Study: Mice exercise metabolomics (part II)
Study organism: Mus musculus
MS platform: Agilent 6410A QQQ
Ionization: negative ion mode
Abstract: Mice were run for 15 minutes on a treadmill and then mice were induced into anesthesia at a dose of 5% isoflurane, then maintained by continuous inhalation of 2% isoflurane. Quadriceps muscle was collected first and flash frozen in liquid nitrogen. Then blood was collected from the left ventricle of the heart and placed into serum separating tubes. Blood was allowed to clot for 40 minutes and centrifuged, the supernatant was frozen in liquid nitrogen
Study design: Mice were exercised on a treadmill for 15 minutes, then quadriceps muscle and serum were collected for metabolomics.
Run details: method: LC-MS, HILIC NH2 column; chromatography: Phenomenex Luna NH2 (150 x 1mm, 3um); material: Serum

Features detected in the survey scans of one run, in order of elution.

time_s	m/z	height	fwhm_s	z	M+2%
1610	416.278	2.2e3	47	-	-
1610	432.272	1.3e3	37	-	-
1610	304.178	1.3e3	70	-	-
1610	1002.365	1.0e3	7	-	-
1611	253.031	3.3e3	88	-	-
1611	330.999	2.1e3	42	-	-
1611	1169.307	1.2e3	6	-	-
1611	489.298	1.2e3	13	-	-
1611	407.280	1.1e3	15	-	-
1612	1038.919	2.5e3	10	-	-
1612	325.034	1.2e3	11	-	-
1612	1123.893	1.1e3	9	-	-
1613	449.298	3.4e3	46	1	-
1613	423.283	1.8e3	40	-	-
1613	445.286	1.2e3	8	-	-
1613	557.333	1.0e3	12	-	-
1614	174.068	2.4e3	138	-	-
1614	585.355	1.6e3	13	-	-
1614	599.382	1.6e3	8	-	-
1614	380.985	1.5e3	9	-	-
1614	613.394	1.4e3	13	-	-
1614	444.983	1.3e3	8	-	-
1614	404.242	1.2e3	29	-	-
1615	964.690	1.8e3	8	-	-
1615	494.979	1.5e3	9	-	-
1615	435.286	1.4e3	31	-	-
1615	280.993	1.2e3	91	-	-
1615	417.272	1.1e3	11	-	-
1616	571.344	1.2e3	7	-	-
1616	176.989	1.1e3	5	-	-
1617	94.989	1.4e3	64	-	-
1617	407.284	1.3e3	24	-	-
1617	235.122	1.2e3	67	-	-
1617	430.982	1.1e3	12	-	-
1618	390.261	2.0e3	30	-	-
1618	406.255	1.1e3	67	-	-
1619	607.388	2.0e3	86	1	-
1619	475.306	1.5e3	58	-	-
1619	253.228	1.4e3	5	-	-
1619	176.941	1.3e3	16	-	-
1619	669.452	1.3e3	20	-	-
1619	431.248	1.1e3	25	-	-
1619	491.296	1.0e3	7	-	-
1620	447.281	2.6e3	55	-	-
1620	459.315	2.0e3	25	-	-
1620	217.113	1.0e3	26	-	-
1621	461.296	1.8e3	39	-	-
1621	599.375	1.5e3	9	-	-
1621	176.991	1.2e3	45	-	-
1621	448.277	1.2e3	29	-	-
1621	755.464	1.1e3	27	-	-
1622	293.188	2.3e3	42	-	-
1622	351.224	1.6e3	17	-	-
1622	269.258	1.6e3	9	-	-
1622	241.226	1.6e3	11	-	-
1622	347.208	1.3e3	9	-	-
1622	457.306	1.2e3	15	-	-
1622	224.176	1.2e3	50	-	-
1622	325.191	1.1e3	5	-	-
1623	581.375	2.2e3	55	-	-
1623	965.513	1.4e3	12	-	-
1624	1149.562	1.5e3	10	-	-
1624	445.293	1.5e3	25	-	-
1624	609.361	1.3e3	39	-	-
1624	423.278	1.2e3	8	-	-
1624	133.007	1.1e3	47	-	-
1625	473.294	2.0e3	48	-	-
1625	1079.281	1.3e3	10	-	-
1625	956.978	1.1e3	7	-	-
1626	434.304	1.7e3	52	-	-
1626	1078.138	1.5e3	8	-	-
1626	1069.316	1.4e3	11	-	-
1626	114.935	1.2e3	22	-	-
1626	175.171	1.2e3	15	-	-
1626	968.433	1.0e3	10	-	-
1627	1122.710	1.3e3	8	-	-
1628	261.139	1.3e3	27	-	-
1628	98.960	1.3e3	65	-	-
1628	585.345	1.2e3	5	-	-
1628	365.230	1.0e3	5	-	-
1629	247.061	2.3e3	21	-	-
1629	341.119	2.0e3	51	-	-
1629	361.201	1.5e3	27	-	-
1629	591.340	1.3e3	29	-	-
1629	491.304	1.1e3	10	-	-
1630	465.291	1.4e3	28	-	-
1632	177.050	2.7e3	121	-	-
1632	209.077	2.1e3	129	-	-
1632	459.309	1.6e3	17	-	-
1632	132.944	1.6e3	9	-	-
1632	967.997	1.3e3	9	-	-
1633	1122.016	2.1e3	7	-	-
1633	192.913	1.6e3	90	-	-
1634	210.931	2.7e3	102	-	-
1634	432.270	1.2e3	87	-	-
1636	195.045	1.3e3	12	-	-
1637	176.935	1.2e3	14	-	-
1637	489.292	1.1e3	18	-	-
1637	435.281	1.1e3	11	-	-
1638	196.915	1.2e3	19	-	-
1638	361.197	1.0e3	14	-	-
1639	339.044	1.3e3	26	-	-
1639	274.065	1.3e3	40	-	-
1639	214.922	1.1e3	16	-	-
1640	275.119	1.7e3	39	-	-
1640	317.167	1.0e3	12	-	-
1641	192.079	1.7e3	100	-	-
1641	461.296	1.5e3	9	-	-
1642	176.939	1.2e3	8	-	-
1642	370.877	1.2e3	35	-	-
1642	345.019	1.0e3	33	-	-
1643	277.133	1.2e3	18	-	-
1643	121.036	1.2e3	215	-	-
1644	234.935	2.0e3	9	-	-
1644	377.096	1.5e3	34	-	-
1644	465.284	1.1e3	12	-	-
1645	459.307	1.3e3	22	-	-
1645	277.137	1.2e3	27	-	-
1645	434.297	1.2e3	8	-	-
1645	271.101	1.1e3	6	-	-
1645	231.096	1.0e3	31	-	-
1646	141.023	1.1e3	6	-	-
1647	249.039	2.3e3	22	-	-
1647	261.138	1.5e3	8	-	-
1647	115.085	1.4e3	61	-	-
1647	224.174	1.4e3	82	-	-
1647	225.086	1.0e3	8	-	-
1648	247.059	3.4e3	26	-	-
1648	325.030	1.6e3	116	-	-
1649	313.939	1.2e3	92	-	-
1649	293.901	1.2e3	14	-	-
1652	197.003	1.8e3	134	-	-
1652	261.136	1.2e3	8	-	-
1653	157.132	2.6e3	54	-	-
1654	233.055	2.5e3	70	-	-
1654	271.097	1.3e3	8	-	-
1655	473.289	1.4e3	18	-	-
1655	361.200	1.1e3	20	-	-
1656	194.947	3.1e3	21	-	-
1656	214.923	1.1e3	84	-	-
1657	173.085	1.5e3	108	-	-
1657	461.292	1.2e3	20	-	-
1658	318.159	1.1e3	93	-	-
1660	312.995	1.2e3	37	-	-
1662	233.054	2.2e3	19	-	-
1662	330.993	1.3e3	12	-	-
1664	449.288	1.4e3	7	-	-
1664	364.898	1.2e3	58	-	-
1664	196.915	1.1e3	8	-	-
1664	134.982	1.1e3	28	-	-
1666	258.931	1.5e3	15	-	-
1667	341.118	1.8e3	17	1	-
1668	275.120	1.8e3	29	-	-
1670	286.921	3.6e3	105	-	-
1670	177.051	2.7e3	55	-	-
1670	473.293	1.4e3	14	1	-
1670	293.900	1.1e3	24	-	-
1671	233.057	2.7e3	14	-	-
1671	391.214	1.0e3	8	-	-
1672	196.912	1.1e3	16	-	-
1673	270.891	1.6e3	40	-	-
1673	345.014	1.1e3	26	-	-
1674	277.137	1.4e3	25	-	-
1674	261.140	1.1e3	12	-	-
1675	581.364	1.3e3	8	-	-
1678	197.002	1.4e3	69	-	-
1680	186.982	2.6e3	160	-	-
1680	275.118	1.9e3	101	-	-
1680	141.023	1.3e3	31	-	-
1681	168.974	1.1e3	36	-	-
1681	259.125	1.1e3	14	-	-
1682	233.054	2.6e3	12	-	-
1682	330.992	1.3e3	9	-	-
1682	361.197	1.2e3	66	-	-
1683	208.943	3.2e3	110	-	-
1684	258.930	1.6e3	44	-	-
1684	253.224	1.1e3	58	-	-
1685	449.288	1.4e3	17	1	-
1685	489.294	1.0e3	17	-	-
1686	341.119	2.1e3	31	-	-
1686	134.980	1.3e3	248	-	-
1687	195.043	1.2e3	21	-	-
1688	171.144	1.6e3	7	-	-
1689	194.944	3.0e3	80	-	-
1690	419.020	1.8e3	37	-	-
1692	318.156	1.0e3	20	-	-
1694	473.289	1.4e3	19	-	-
1695	241.223	1.5e3	13	-	-
1695	271.099	1.3e3	11	-	-
1695	261.141	1.2e3	11	-	-
1696	175.170	1.2e3	7	-	-
1697	253.028	2.2e3	6	-	-
1698	247.054	3.6e3	6	-	-
1698	449.282	1.0e3	15	-	-
1699	230.997	1.1e3	13	-	-
1700	461.282	1.2e3	38	-	-
1702	330.994	1.4e3	25	-	-
1702	280.990	1.2e3	11	-	-
1702	286.109	1.2e3	36	-	-
1703	261.137	1.1e3	33	-	-
1704	330.998	1.5e3	13	-	-
1704	447.270	1.3e3	21	1	-
1705	724.991	1.5e3	104	-	-
1705	271.096	1.2e3	12	-	-
1707	416.275	1.2e3	79	-	-
1708	263.053	1.1e3	23	-	-
1708	155.073	1.0e3	20	-	-
1710	156.956	2.3e3	45	-	-
1710	293.186	1.9e3	79	-	-
1711	712.990	1.1e3	142	-	-
1711	168.973	1.0e3	20	-	-
1712	318.158	1.2e3	156	-	-
1713	473.288	1.3e3	20	-	-
1713	272.892	1.1e3	47	-	-
1714	138.948	1.2e3	24	-	-
1715	211.074	1.1e3	15	-	-
1716	433.296	1.4e3	12	-	-
1717	291.107	1.1e3	9	-	-
1719	199.178	1.4e3	86	-	-
1719	280.993	1.0e3	25	-	-
1720	281.255	1.5e3	7	-	-
1721	447.266	1.1e3	16	-	-
1724	174.965	3.1e3	11	-	-
1724	271.097	1.7e3	22	-	-
1724	341.122	1.5e3	10	-	-
1724	261.141	1.0e3	6	-	-
1725	277.135	1.3e3	23	-	-
1726	253.029	2.1e3	30	-	-
1726	433.283	1.3e3	25	-	-
1726	121.035	1.2e3	69	-	-
1726	713.496	1.0e3	12	1	-
1727	155.956	2.2e3	6	-	-
1727	286.109	1.0e3	12	-	-
1729	712.488	1.6e3	81	-	-
1729	333.169	1.1e3	12	-	-
1730	307.200	1.1e3	32	-	-
1730	261.136	1.1e3	21	-	-
1730	261.066	1.0e3	15	-	-
1732	270.890	1.1e3	24	-	-
1734	249.035	2.7e3	57	-	-
1734	725.999	1.8e3	138	2	-
1735	288.914	1.4e3	8	-	-
1735	199.176	1.3e3	17	-	-
1736	117.005	1.1e3	37	-	-
1737	725.496	2.6e3	121	1	-
1737	325.031	1.5e3	21	-	-
1737	259.126	1.1e3	19	-	-
1737	195.042	1.1e3	26	-	-
1738	724.489	1.8e3	116	-	-
1739	277.133	1.5e3	13	-	-
1739	330.995	1.2e3	8	-	-
1740	143.116	2.3e3	130	-	-
1740	473.289	1.1e3	21	-	-
1741	258.929	1.4e3	90	-	-
1741	738.502	1.3e3	74	1	-
1741	494.975	1.0e3	42	-	-
1741	272.888	1.0e3	10	-	-
1742	141.023	1.5e3	73	-	-
1742	274.065	1.1e3	48	-	-
1743	286.918	2.6e3	15	-	-
1744	286.919	2.4e3	157	-	-
1744	210.932	2.2e3	17	-	-
1744	197.005	1.1e3	12	-	-
1744	176.938	1.1e3	12	-	-
1745	174.964	2.9e3	69	-	-
1747	186.983	2.1e3	11	-	-
1747	473.281	1.2e3	8	-	-
1748	249.036	2.2e3	11	-	-
1749	444.979	1.2e3	59	-	-
1752	197.002	1.3e3	14	-	-
1753	156.956	2.0e3	155	-	-
1753	129.099	1.3e3	148	-	-
1753	270.889	1.1e3	22	-	-
1753	263.054	1.1e3	29	-	-
1754	209.078	1.6e3	9	-	-
1754	341.122	1.3e3	16	-	-
1754	361.194	1.2e3	40	-	-
1754	380.983	1.1e3	123	-	-
1755	738.504	1.1e3	65	2	-
1755	253.225	1.1e3	28	-	-
1756	293.185	2.0e3	16	-	-
1756	288.918	1.3e3	45	-	-
1757	271.095	1.5e3	22	-	-
1757	286.112	1.1e3	28	-	-
1758	249.032	2.1e3	13	-	-
1759	330.995	1.4e3	27	-	-
1759	192.911	1.3e3	23	-	-
1759	325.034	1.3e3	6	-	-
1760	115.081	1.4e3	6	-	-
1761	209.077	1.8e3	10	-	-
1762	256.243	2.2e3	17	-	-
1763	280.992	1.1e3	66	-	-
1764	269.254	1.1e3	44	-	-
1765	233.055	3.3e3	110	-	-
1766	143.116	2.2e3	8	-	-
1766	197.004	1.0e3	19	-	-
1767	274.064	1.1e3	37	-	-
1769	271.097	1.4e3	15	-	-
1769	234.930	1.1e3	18	-	-
1772	270.890	1.0e3	36	-	-
1772	431.234	1.0e3	17	-	-
1773	199.178	1.4e3	75	-	-
1774	181.002	1.1e3	6	-	-
1774	289.133	1.0e3	17	-	-
1775	98.959	1.2e3	121	-	-
1777	325.031	1.4e3	16	-	-
1777	713.493	1.3e3	62	-	-
1779	241.224	1.5e3	7	-	-
1780	133.001	1.2e3	9	-	-
1780	224.173	1.2e3	24	-	-
1781	249.039	2.3e3	10	-	-
1783	259.122	1.1e3	12	-	-
1785	194.943	2.8e3	42	-	-
1785	256.245	2.2e3	60	-	-
1786	241.225	1.8e3	74	-	-
1786	277.140	1.2e3	6	-	-
1788	208.942	2.5e3	165	-	-
1788	249.033	2.4e3	6	-	-
1788	211.076	1.1e3	14	-	-
1788	269.253	1.1e3	23	-	-
1789	177.048	2.4e3	7	-	-
1789	271.096	1.6e3	13	-	-
1790	155.077	1.0e3	43	-	-
1791	293.186	1.8e3	52	-	-
1791	121.036	1.3e3	89	-	-
1791	341.115	1.2e3	14	-	-
1791	409.207	1.0e3	18	-	-
1792	210.931	2.0e3	22	-	-
1792	325.031	1.1e3	11	-	-
1793	277.135	1.1e3	11	-	-
1794	176.990	1.3e3	112	-	-
1794	233.935	1.1e3	10	-	-
1794	197.003	1.1e3	100	-	-
1795	225.090	1.2e3	14	-	-
1796	174.065	1.6e3	18	-	-
1796	713.497	1.2e3	30	-	-
1799	115.084	1.8e3	62	-	-
1800	277.134	1.1e3	6	-	-
1801	249.035	2.5e3	8	-	-
1801	211.074	1.1e3	7	-	-
1803	265.154	2.8e3	214	-	-
1803	174.067	1.6e3	67	-	-
1803	341.117	1.4e3	15	-	-
1803	230.997	1.1e3	41	-	-
1806	284.276	1.4e3	136	-	-
1806	330.992	1.2e3	39	-	-
1807	292.900	1.7e3	19	-	-
1807	473.288	1.1e3	30	1	-
1808	325.031	1.2e3	5	-	-
1808	113.068	1.1e3	32	-	-
1812	310.909	1.2e3	42	-	-
1813	194.944	2.3e3	22	-	-
1815	292.898	1.7e3	86	-	-
1815	336.902	1.1e3	9	-	-
1816	233.054	3.5e3	48	-	-
1816	269.255	1.3e3	28	-	-
1817	249.028	2.4e3	8	-	-
1817	210.929	2.0e3	46	-	-
1818	325.028	1.3e3	12	-	-
1819	275.117	1.7e3	25	-	-
1820	347.183	1.1e3	11	-	-
1821	256.242	2.0e3	9	-	-
1822	271.096	1.5e3	25	-	-
1826	155.074	1.1e3	14	-	-
1827	241.224	1.9e3	35	-	-
1827	284.273	1.2e3	10	-	-
1827	286.110	1.1e3	48	-	-
1828	725.999	1.2e3	55	-	-
1828	258.930	1.1e3	28	-	-
1829	225.091	1.8e3	8	-	-
1829	199.177	1.5e3	25	-	-
1830	177.049	2.9e3	253	-	-
1830	253.029	2.0e3	43	-	-
1830	275.117	1.7e3	29	-	-
1830	288.914	1.4e3	10	-	-
1830	325.034	1.1e3	8	-	-
1831	269.254	1.1e3	17	-	-
1833	138.946	1.1e3	8	-	-
1834	171.146	3.1e3	210	-	-
1834	225.087	1.1e3	5	-	-
1836	253.224	1.3e3	74	-	-
1838	227.207	2.1e3	8	-	-
1838	241.221	1.2e3	11	-	-
1839	225.093	1.1e3	12	-	-
1840	293.185	1.9e3	28	-	-
1840	129.061	1.0e3	134	-	-
1841	325.035	1.2e3	8	-	-
1841	333.162	1.1e3	31	-	-
1842	249.035	2.4e3	15	-	-
1843	256.244	2.7e3	26	-	-
1844	274.065	1.1e3	41	-	-
1845	271.099	1.7e3	6	-	-
1846	247.059	3.4e3	14	1	-
1847	286.111	1.0e3	10	-	-
1848	155.076	1.1e3	26	-	-
1849	132.943	1.5e3	115	-	-
1850	194.912	2.4e3	8	-	-
1850	341.116	1.1e3	36	-	-
1850	277.136	1.1e3	16	-	-
1851	174.963	2.5e3	264	-	-
